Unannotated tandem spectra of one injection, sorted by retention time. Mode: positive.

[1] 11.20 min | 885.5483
391.102:5 406.422:5 416.201:6 474.212:5 504.228:7 515.251:7 549.232:3 575.271:17 591.300:7 592.251:7 606.243:5 608.263:7 706.484:9 717.341:6 717.481:4 719.385:10 747.595:14 748.579:7 751.633:5 767.391:4 768.390:9 798.359:4 819.603:5 826.479:4 826.529:4 827.558:5 846.992:5 881.683:7 882.758:5 883.443:5 883.597:6 883.880:10 885.555:100

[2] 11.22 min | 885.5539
198.950:6 335.212:8 364.269:7 435.159:7 437.287:5 453.114:8 457.404:5 460.243:8 486.360:6 507.260:7 511.007:6 516.252:10 543.217:5 547.238:4 547.286:3 575.262:10 606.530:8 615.573:8 701.475:5 717.438:4 718.434:5 719.527:5 746.594:3 747.546:6 756.421:7 769.478:4 783.550:5 821.095:6 825.428:4 825.514:12 843.012:5 869.557:6 881.645:4 883.574:7 883.657:10 885.559:100

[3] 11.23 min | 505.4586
267.103:8 299.111:3 326.970:6 331.176:5 415.218:7 502.326:6 502.369:5 503.292:21 503.442:6 505.456:100

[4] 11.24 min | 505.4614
115.963:9 193.195:6 199.028:7 209.019:8 245.105:8 344.078:6 398.264:3 399.261:7 444.000:4 445.233:5 445.268:8 459.283:5 502.430:3 503.268:4 503.310:5 503.381:6 505.464:100

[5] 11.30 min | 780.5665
117.961:13 125.067:12 146.984:100 163.999:16 173.055:12 184.073:33 185.073:14 206.004:11 223.099:9 247.117:10 263.243:9 292.239:10 297.147:10 383.246:11 414.274:10 435.234:13 465.189:9 502.311:11 575.523:18 576.487:9 597.444:13 597.487:21 598.516:13 599.497:26 603.544:9 639.475:12 641.437:12 643.498:15 721.478:20 721.528:14 722.481:13 723.470:15 735.533:15 777.508:12 778.443:11 780.559:19

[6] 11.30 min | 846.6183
146.973:24 177.080:22 235.104:26 239.063:15 263.172:18 274.040:28 292.846:16 356.330:13 360.025:12 363.238:16 425.989:12 447.338:16 454.327:18 521.298:15 531.401:24 561.375:22 577.021:21 585.027:24 597.479:16 597.536:12 598.529:18 604.425:15 627.514:18 690.645:16 708.627:15 721.479:19 722.484:19 760.458:18 780.570:16 780.689:16 842.467:31 843.721:24 844.422:13 844.899:23 845.092:13 846.625:100

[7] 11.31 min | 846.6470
117.071:12 146.987:9 219.990:8 247.065:6 299.108:7 345.014:6 362.241:6 369.186:6 376.214:12 415.440:9 493.140:6 521.247:10 528.974:8 597.461:8 623.412:7 634.447:8 713.465:11 716.522:6 721.473:7 734.525:6 735.534:13 736.594:6 763.554:6 768.375:8 774.668:7 779.592:7 780.559:10 784.485:7 842.473:12 843.176:9 843.571:8 843.614:6 843.690:6 844.048:12 844.480:6 846.645:100

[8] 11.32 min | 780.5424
120.961:13 133.098:12 146.983:100 162.973:12 164.008:23 179.185:10 184.068:14 192.007:8 216.176:11 241.021:13 243.131:12 252.093:11 281.295:14 349.168:11 349.259:10 374.190:14 444.280:11 465.195:13 591.325:11 597.442:23 597.483:51 598.406:9 598.502:16 615.510:13 637.517:9 644.430:14 646.967:12 665.515:9 711.606:11 714.560:10 721.434:19 722.398:12 722.711:14 761.333:10 777.656:9 778.625:9

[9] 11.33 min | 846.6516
117.096:12 198.973:7 243.086:10 263.086:8 283.269:9 297.126:8 316.265:6 359.052:8 420.943:7 429.080:7 520.327:8 521.319:11 539.332:6 548.426:9 575.523:9 604.463:6 644.531:9 721.453:14 724.477:6 729.497:6 736.535:6 739.939:6 744.571:8 751.451:6 776.578:6 780.495:6 781.544:6 807.001:6 812.603:7 814.510:9 843.596:13 843.680:12 844.095:7 844.466:16 844.563:9 846.657:100

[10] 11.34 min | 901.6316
214.156:11 231.195:12 243.172:13 263.993:10 277.074:13 287.983:9 304.013:5 434.213:10 560.529:8 606.057:11 620.990:7 623.260:8 632.463:10 706.512:9 728.989:14 731.413:11 758.618:7 761.562:5 763.564:9 767.580:6 780.014:8 781.682:8 797.623:9 797.826:7 833.952:7 835.446:7 837.381:6 839.978:6 851.456:9 855.616:8 862.988:6 869.649:5 879.524:6 899.623:6 899.684:9 901.627:100

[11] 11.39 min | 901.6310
120.956:17 226.952:8 239.183:11 253.140:12 265.049:9 321.162:11 362.021:11 365.156:8 429.295:10 465.021:12 474.219:7 502.208:8 623.215:9 623.256:10 648.529:8 681.550:9 682.060:6 698.980:7 754.953:10 763.637:7 765.219:11 829.598:4 833.605:9 854.055:8 855.352:8 874.628:11 877.022:5 898.744:10 899.577:6 899.672:13 901.625:100

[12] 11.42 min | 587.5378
117.962:100 121.055:60 163.070:34 267.084:33 287.100:83 362.044:61 391.295:54 451.183:67 462.959:55 510.450:35 518.982:48 524.500:52 548.484:40 584.269:48

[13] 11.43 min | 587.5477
120.083:6 177.127:4 180.108:7 213.012:5 235.172:2 237.150:4 330.280:3 335.049:2 404.967:3 483.327:3 543.074:3 558.020:2 570.490:3 584.289:2 585.378:3 585.455:2 587.555:100

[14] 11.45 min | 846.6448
132.085:10 148.008:14 167.049:13 167.068:14 242.016:10 274.033:14 363.004:13 419.163:11 423.245:9 502.345:8 522.237:8 538.383:9 573.471:9 598.516:9 599.143:10 605.035:11 605.421:10 611.316:12 678.595:13 679.610:22 713.416:8 717.523:9 721.341:17 721.478:15 734.517:18 734.584:12 736.613:11 765.992:9 778.607:8 780.558:20 787.444:10 842.464:15 843.503:14 843.599:9 844.508:14 846.650:100

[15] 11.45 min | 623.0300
115.920:9 133.974:10 166.953:11 177.124:15 232.920:11 287.941:14 288.924:12 311.954:9 315.112:9 323.219:13 329.958:10 333.959:10 351.961:14 363.008:10 373.949:14 393.978:16 415.951:13 416.943:10 458.008:11 458.206:14 458.989:13 469.027:9 475.995:33 477.990:25 498.021:11 538.019:10 539.929:12 540.008:82 540.984:13 541.031:20 558.015:21 563.835:11 620.368:24 621.017:9 621.427:21 623.030:100

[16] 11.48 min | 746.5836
119.947:6 124.943:6 137.129:6 142.947:5 175.003:7 184.056:6 191.106:8 194.982:10 195.009:7 324.125:6 327.385:4 354.201:4 398.379:5 417.666:5 449.222:5 461.193:6 463.672:4 469.294:6 572.460:6 579.379:5 675.249:5 677.588:6 678.268:6 678.503:9 678.601:100 679.597:53 680.355:5 680.607:18 709.009:6 711.168:5 725.511:7 726.523:5 743.480:7 743.523:7 744.461:5 744.523:7

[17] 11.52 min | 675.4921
247.135:12 323.275:7 372.266:7 376.120:8 395.023:7 403.994:6 406.282:6 430.921:7 431.094:7 433.239:6 492.881:10 502.354:10 535.449:9 542.311:5 562.408:8 587.563:12 606.519:11 606.559:19 628.472:10 672.589:12 673.537:34 673.620:5 673.657:11 675.488:100

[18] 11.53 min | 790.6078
120.988:4 161.996:7 166.952:4 176.028:7 184.076:5 191.995:6 198.971:14 230.031:4 231.107:7 243.056:4 255.108:6 272.009:5 380.275:5 391.127:8 420.286:20 421.275:8 431.216:6 589.469:6 622.304:5 653.565:15 705.386:7 722.638:100 722.731:4 723.638:45 724.647:16 786.646:4 787.130:5 788.707:6

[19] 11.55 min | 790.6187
95.091:5 109.109:5 120.986:6 146.018:6 194.993:4 198.970:6 344.254:4 420.273:19 504.237:4 722.629:100 723.557:8 723.610:32 723.639:28 724.575:6 724.634:13 774.442:4

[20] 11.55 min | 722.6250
136.116:16 137.954:13 149.125:8 180.170:13 209.097:14 265.104:10 277.153:7 291.181:10 298.176:12 300.268:17 312.204:9 349.036:7 404.142:11 417.347:8 423.063:11 427.224:12 440.248:12 459.008:14 485.055:11 521.029:9 533.583:13 587.534:14 588.543:8 603.540:16 611.415:7 627.573:8 653.551:8 655.225:9 685.452:8 689.512:6 718.650:7 719.448:6 719.570:15 719.758:6 720.627:9 722.635:100

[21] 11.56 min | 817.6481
152.118:14 281.059:9 301.064:7 330.211:4 344.155:8 433.268:11 442.292:12 503.057:5 535.442:5 557.516:5 618.439:8 618.478:7 678.569:8 680.454:5 699.659:12 717.538:7 735.956:6 750.560:7 754.026:7 768.448:7 769.461:4 774.013:12 774.412:8 774.972:5 778.554:10 814.541:10 814.575:12 815.044:13 815.530:17 817.655:100

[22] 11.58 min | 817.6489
149.133:9 184.077:7 243.196:6 247.121:10 432.241:5 491.154:10 499.069:6 540.272:4 557.414:6 589.056:6 643.474:5 679.592:5 680.983:6 681.285:8 731.450:8 735.631:4 747.627:3 749.535:6 749.599:8 760.471:5 764.201:9 772.987:3 783.621:4 786.661:4 813.609:6 815.062:8 815.518:7 817.655:100

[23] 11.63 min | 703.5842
99.049:7 132.063:4 135.132:5 137.071:6 175.131:4 208.024:4 227.028:5 227.100:4 254.282:5 264.268:6 265.240:9 267.223:4 270.277:5 278.249:4 282.275:17 283.289:4 317.895:5 323.272:5 340.311:4 382.364:4 383.393:6 421.157:4 447.299:3 449.405:5 454.413:4 485.399:4 628.629:4 634.156:4 664.631:11 665.018:5 682.629:12 683.546:4 683.604:5 698.949:4 701.581:5 703.584:100

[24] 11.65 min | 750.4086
95.083:9 124.117:12 133.974:11 149.144:11 152.062:12 158.963:11 162.984:9 164.020:10 165.046:9 173.028:10 353.227:21 354.235:10 355.231:11 503.341:8 540.444:10 611.457:8 618.967:8 626.516:9 631.514:9 653.489:11 659.266:13 692.473:10 693.377:9 696.374:9 709.070:9 709.292:10 709.367:99 710.363:100 711.386:69 712.350:13 712.391:27 713.476:9 720.416:10 725.518:10 747.470:16 748.810:10

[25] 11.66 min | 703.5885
95.089:10 111.119:8 137.067:6 140.075:8 224.211:6 229.065:6 256.118:5 264.285:6 265.085:5 270.276:8 282.292:6 300.273:7 305.144:5 325.144:8 365.379:8 402.283:7 424.400:5 437.181:5 447.239:7 449.208:9 459.155:7 483.591:6 500.436:5 576.944:6 598.929:5 621.064:5 633.552:6 646.595:5 664.635:10 665.591:7 677.617:6 682.604:7 682.654:12 683.673:9 684.615:6 703.580:100

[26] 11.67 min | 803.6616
150.948:11 195.018:7 201.151:8 232.041:8 233.091:6 240.121:8 244.077:7 248.003:8 248.040:9 256.046:6 335.222:7 444.988:7 469.263:7 482.398:8 534.262:7 545.358:7 599.470:6 602.396:6 623.521:10 629.489:5 632.508:5 648.026:8 663.587:6 697.551:8 722.644:7 730.561:9 734.668:12 735.662:6 748.518:6 749.639:6 755.442:6 783.515:8 784.700:8 800.085:8 800.488:6 803.667:100

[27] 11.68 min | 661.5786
121.102:9 172.987:11 175.033:10 191.104:11 245.226:16 259.129:12 289.176:7 343.235:13 353.147:7 378.233:4 380.211:8 390.879:5 405.015:12 428.245:7 461.139:10 507.039:8 517.196:5 523.241:7 523.494:9 572.042:11 573.299:10 591.128:10 591.375:6 659.531:7 659.632:7 661.571:100

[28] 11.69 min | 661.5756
115.083:7 133.976:10 149.123:9 159.076:11 175.086:12 177.038:10 189.028:8 198.914:4 211.041:8 234.142:8 239.067:11 243.063:6 259.140:10 282.954:9 291.168:5 306.146:4 333.139:10 357.026:11 397.050:5 404.289:10 407.292:10 424.184:10 455.952:6 461.429:7 494.337:4 509.037:8 566.016:4 591.240:7 593.242:11 613.549:5 617.332:8 642.558:5 658.597:17 659.004:8 659.542:5 661.572:100

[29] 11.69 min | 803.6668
120.966:6 146.985:2 158.983:4 193.047:3 263.097:3 359.043:4 372.264:3 381.328:4 455.233:3 505.273:2 516.435:4 519.044:3 525.372:4 527.012:3 619.462:3 621.456:4 623.470:2 623.498:2 633.529:4 635.480:4 664.376:3 701.499:2 718.634:2 722.645:2 722.674:2 734.542:4 734.640:4 734.711:10 735.655:10 735.714:5 736.533:2 737.555:2 755.466:5 768.537:3 800.645:6 803.674:100

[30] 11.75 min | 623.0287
147.072:14 162.947:17 191.957:13 207.974:13 229.925:11 266.014:19 268.934:21 270.919:10 270.987:17 275.110:10 290.032:16 308.235:10 329.169:17 331.935:11 336.937:11 343.970:18 355.058:16 393.904:9 393.978:36 394.961:14 411.989:10 413.971:9 414.964:15 415.971:24 419.028:13 433.966:16 455.988:31 476.021:9 477.985:51 540.013:100 540.994:17 558.020:42 559.006:13 620.363:20 621.248:14 621.380:19

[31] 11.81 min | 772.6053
184.065:34 191.180:9 195.004:58 196.001:14 201.110:8 226.065:11 264.259:9 339.160:10 353.153:13 372.094:8 399.209:10 420.266:13 452.321:14 467.306:11 528.641:17 533.274:10 549.101:11 568.002:10 575.490:8 576.480:11 579.528:13 597.483:20 597.513:15 598.483:9 672.526:10 673.031:11 700.561:10 704.611:100 704.892:8 705.615:26 706.606:28 707.951:16 726.603:11 727.484:11 770.479:11 770.577:10

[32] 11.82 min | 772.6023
104.105:9 115.965:6 118.970:9 177.117:8 184.068:16 195.003:52 244.210:6 269.075:6 299.188:5 315.285:5 347.236:7 350.205:9 360.248:4 445.333:5 448.347:7 488.220:8 502.337:6 517.328:7 520.948:7 578.542:6 597.481:6 605.325:5 633.184:5 646.551:6 656.600:5 704.247:8 704.607:100 704.868:7 705.614:45 706.527:4 706.650:14 707.706:7 726.574:6 727.431:8 728.463:4 732.536:8

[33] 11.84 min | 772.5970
110.071:5 176.992:5 184.075:31 195.003:35 200.107:8 205.124:10 223.102:6 347.198:6 375.265:6 455.367:6 483.283:5 514.982:6 551.504:5 556.321:9 573.507:6 597.497:5 673.414:7 679.476:5 690.967:6 704.623:100 705.489:7 705.625:46 706.626:13 707.602:5 710.071:5 726.593:21 727.414:7 727.610:7 727.671:5 728.497:5 728.631:5 755.022:6 769.471:6 769.507:7 770.834:5 772.592:7

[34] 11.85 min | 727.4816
148.020:11 219.046:12 251.238:12 317.213:10 379.279:21 380.288:11 389.304:12 407.337:12 408.286:14 408.315:19 432.084:10 437.193:12 523.518:10 557.942:11 588.538:11 621.415:13 657.502:20 658.458:11 658.523:14 659.462:12 660.609:18 685.490:16 722.439:13 724.555:15 724.649:12 724.829:16 724.847:18 724.905:11 725.154:16 725.196:41 725.291:10 725.352:18 725.397:21 725.525:15 725.834:29 727.478:100

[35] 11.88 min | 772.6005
115.888:10 133.100:9 165.816:8 167.977:8 184.067:13 186.969:8 195.002:54 197.006:9 221.968:9 235.040:8 299.132:7 299.184:9 313.270:9 319.224:10 357.279:10 407.721:11 437.209:10 443.364:7 449.286:10 459.454:7 471.169:7 473.103:9 576.468:9 577.511:14 623.646:9 691.556:11 704.525:18 704.607:100 705.614:75 706.652:18 726.606:10 727.324:9 727.599:12 729.482:8 738.594:11 769.508:11

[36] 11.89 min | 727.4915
99.080:14 115.955:13 159.968:14 185.009:14 195.070:12 197.111:11 225.048:10 243.137:11 244.145:12 297.039:15 317.205:13 331.177:14 333.208:11 344.297:12 393.053:11 433.367:13 585.473:12 589.473:12 593.038:12 613.252:11 626.516:12 657.516:27 660.598:11 662.585:11 685.433:25 687.138:16 700.348:13 706.000:14 724.811:17 724.856:13 725.162:100 725.393:23 725.457:11 725.519:21 725.838:12 727.481:95

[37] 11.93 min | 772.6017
112.115:20 184.074:14 195.002:100 197.067:12 215.021:14 226.946:12 234.971:15 319.965:11 336.162:19 379.140:16 399.140:13 416.240:14 439.349:12 475.392:12 539.016:13 552.096:12 576.587:11 588.440:12 592.263:12 597.483:13 598.508:17 615.484:20 634.560:17 702.653:16 704.616:56 705.631:30 706.555:13 708.471:14 709.016:13 727.355:12 727.509:19 731.009:12 740.419:12 769.472:21 769.559:13 771.014:13

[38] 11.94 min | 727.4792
107.082:8 123.114:5 167.989:6 289.121:9 312.234:7 319.211:7 333.195:5 357.109:8 364.268:8 407.326:8 450.336:7 457.375:8 469.232:7 473.330:10 527.461:6 561.492:6 583.421:5 597.495:7 604.551:19 605.594:6 657.525:6 660.519:6 686.423:9 687.166:5 687.362:6 704.961:5 723.490:9 723.685:6 724.518:8 724.854:18 725.174:23 725.399:5 725.518:13 725.668:5 725.817:9 727.488:100

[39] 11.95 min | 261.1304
122.093:12 174.845:7 178.057:6 213.043:8 213.142:10 221.119:5 230.878:7 242.146:8 261.130:100

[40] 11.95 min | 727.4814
111.119:7 142.972:6 157.102:6 295.177:6 338.972:5 356.203:4 367.163:5 416.013:5 425.290:7 429.374:5 435.177:5 461.214:7 478.252:5 552.924:5 586.487:6 587.552:7 588.421:5 625.496:6 642.506:5 655.444:5 657.496:5 660.966:6 662.502:6 685.443:10 686.439:5 687.022:6 687.518:7 698.532:5 724.822:6 725.165:39 725.397:12 725.449:16 725.499:27 725.771:5 725.813:10 727.482:100

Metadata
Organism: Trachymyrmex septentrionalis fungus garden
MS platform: maXis
Preparation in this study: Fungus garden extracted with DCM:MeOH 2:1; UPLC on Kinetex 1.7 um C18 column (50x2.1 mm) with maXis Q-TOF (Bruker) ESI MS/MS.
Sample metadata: extract: DCM:MeOH 2:1; method: C18 UHPLC, maXis Q-TOF ESI; material: fungus garden
Title: 20180213 NSF FGA metadata MassIVE
